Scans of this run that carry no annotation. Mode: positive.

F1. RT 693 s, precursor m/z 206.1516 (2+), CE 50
* 58.0651  0.317
* 59.0728  0.026
* 60.0807  0.104
* 70.0650  0.203
* 84.0806  0.350
* 98.0963  0.021
* 128.1069  0.036
* 138.0912  0.033
* 183.1491  0.035
* 184.1570  0.056
* 195.1485  0.019
* 206.1518  1.000
* 240.1705  0.025
* 241.1546  0.092

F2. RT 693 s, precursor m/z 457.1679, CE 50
* 53.9667  0.404
* 58.0650  0.535
* 67.0417  0.587
* 127.0329  0.618
* 251.0429  0.627
* 283.2895  0.339
* 310.1155  1.000
* 337.3400  0.355
* 359.0777  0.368
* 370.8943  0.387

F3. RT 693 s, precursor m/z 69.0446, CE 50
* 43.8771  0.093
* 44.7207  0.104
* 45.6023  0.092
* 59.2183  0.084
* 69.0447  1.000

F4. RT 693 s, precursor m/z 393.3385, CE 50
* 120.4010  0.226
* 157.5793  0.231
* 211.0651  0.212
* 226.7778  0.307
* 307.6428  0.240
* 322.2542  1.000

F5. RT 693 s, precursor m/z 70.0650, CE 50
* 57.2177  0.205
* 70.0650  1.000

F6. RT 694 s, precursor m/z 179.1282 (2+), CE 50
* 52.0674  0.166
* 59.0731  0.136
* 63.6103  0.164
* 67.0543  0.329
* 70.0649  0.680
* 84.0806  1.000
* 84.8385  0.143
* 85.0650  0.182
* 92.0786  0.272
* 134.4125  0.152
* 152.0705  0.361
* 179.1282  0.330
* 228.1710  0.476
* 229.1553  0.358

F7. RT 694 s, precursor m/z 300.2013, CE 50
* 87.4259  0.942
* 119.1595  0.864
* 154.5103  1.000

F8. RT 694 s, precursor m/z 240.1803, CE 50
* 70.4467  1.000
* 83.6480  0.866
* 108.3055  0.927
* 136.4596  0.864
* 229.8053  0.958

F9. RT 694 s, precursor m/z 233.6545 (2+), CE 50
* 52.2388  0.513
* 58.8702  0.484
* 70.0650  1.000
* 89.5753  0.461
* 89.5822  0.483
* 89.6539  0.474
* 105.0925  0.426
* 106.4749  0.528

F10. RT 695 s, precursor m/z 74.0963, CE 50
* 46.0650  0.106
* 74.0964  1.000

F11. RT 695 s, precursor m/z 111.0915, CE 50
* 70.0651  0.177
* 111.0916  1.000

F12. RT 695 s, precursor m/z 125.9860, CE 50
* 41.0547  0.418
* 50.0745  0.374
* 84.9596  0.420
* 108.0443  1.000
* 119.9813  0.453

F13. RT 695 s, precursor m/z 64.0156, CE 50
* 46.6627  1.000
* 48.6126  0.904
* 51.8363  0.860

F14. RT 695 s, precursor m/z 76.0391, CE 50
* 46.7417  0.569
* 50.0862  0.685
* 63.1081  0.512
* 71.2272  0.518
* 76.0393  1.000

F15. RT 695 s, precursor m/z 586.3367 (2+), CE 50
* 161.5683  0.797
* 254.5655  0.801
* 262.2433  0.878
* 263.5511  0.857
* 297.4606  1.000

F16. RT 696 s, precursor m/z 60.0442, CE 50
* 42.0338  0.019
* 43.0178  0.344
* 60.0443  1.000

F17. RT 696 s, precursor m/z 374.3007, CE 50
* 64.6086  0.929
* 93.5821  1.000

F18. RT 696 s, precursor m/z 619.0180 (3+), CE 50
* 317.1868  0.866
* 356.9998  0.912
* 407.4750  0.881
* 421.9409  0.896
* 502.7154  0.865
* 902.6390  0.901
* 1176.2087  0.990
* 1777.5214  1.000

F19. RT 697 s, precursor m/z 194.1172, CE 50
* 43.9051  0.067
* 58.0652  0.292
* 107.0493  0.243
* 135.0441  1.000
* 194.1172  0.655

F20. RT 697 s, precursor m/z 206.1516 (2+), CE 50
* 58.0651  0.240
* 59.0728  0.016
* 60.0807  0.065
* 70.0651  0.119
* 84.0807  0.261
* 128.1073  0.023
* 138.0916  0.030
* 143.1537  0.012
* 161.6273  0.012
* 183.1501  0.022
* 184.1570  0.039
* 195.1491  0.018
* 206.1518  1.000
* 241.1544  0.090

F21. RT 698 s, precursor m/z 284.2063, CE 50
* 55.3918  0.929
* 71.2033  1.000

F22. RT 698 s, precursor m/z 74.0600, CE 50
* 46.0651  1.000
* 74.0601  0.054

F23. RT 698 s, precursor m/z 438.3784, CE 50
* 80.5347  0.660
* 89.0598  1.000
* 200.8006  0.590
* 269.8663  0.708

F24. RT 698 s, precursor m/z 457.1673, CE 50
* 95.0750  0.900
* 183.1380  1.000
* 318.3756  0.840
* 339.3808  0.817
* 422.2033  0.994

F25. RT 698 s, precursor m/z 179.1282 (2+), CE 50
* 58.0653  0.088
* 59.0728  0.092
* 67.0542  0.227
* 70.0651  0.358
* 84.0807  1.000
* 85.0645  0.156
* 92.0783  0.154
* 147.6127  0.203
* 152.0706  0.347
* 179.1283  0.438
* 183.1498  0.115
* 228.1705  0.490
* 229.1541  0.281
* 340.2232  0.112

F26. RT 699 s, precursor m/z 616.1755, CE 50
* 95.8797  0.104
* 125.9029  0.099
* 323.2303  0.096
* 478.5645  0.106
* 483.1256  0.204
* 497.1409  0.497
* 498.1494  0.857
* 557.1605  0.891
* 616.1742  1.000

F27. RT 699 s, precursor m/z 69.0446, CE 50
* 42.8154  0.102
* 56.2487  0.095
* 69.0446  1.000

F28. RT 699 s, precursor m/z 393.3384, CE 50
* 61.0812  0.231
* 152.0726  0.225
* 174.1564  0.243
* 215.7993  0.221
* 251.1660  0.315
* 322.2528  1.000

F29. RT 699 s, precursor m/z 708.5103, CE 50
* 80.0200  0.431
* 327.0790  0.600
* 439.2020  0.517
* 453.8204  0.445
* 495.2699  1.000
* 551.3293  0.797
* 607.3949  0.646

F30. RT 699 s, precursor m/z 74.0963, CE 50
* 46.0651  0.108
* 74.0964  1.000

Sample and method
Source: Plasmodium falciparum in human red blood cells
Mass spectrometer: Thermo Orbitrap Exploris 240
Sample: dose: 41 µM; strain: PfD7-GFP; material: red blood cells; health: infected; time: 8 h; chromatography: HILIC; Atlantis Premier BEH Z-HILIC (100 x 2.1mm, 1.7um)
Project: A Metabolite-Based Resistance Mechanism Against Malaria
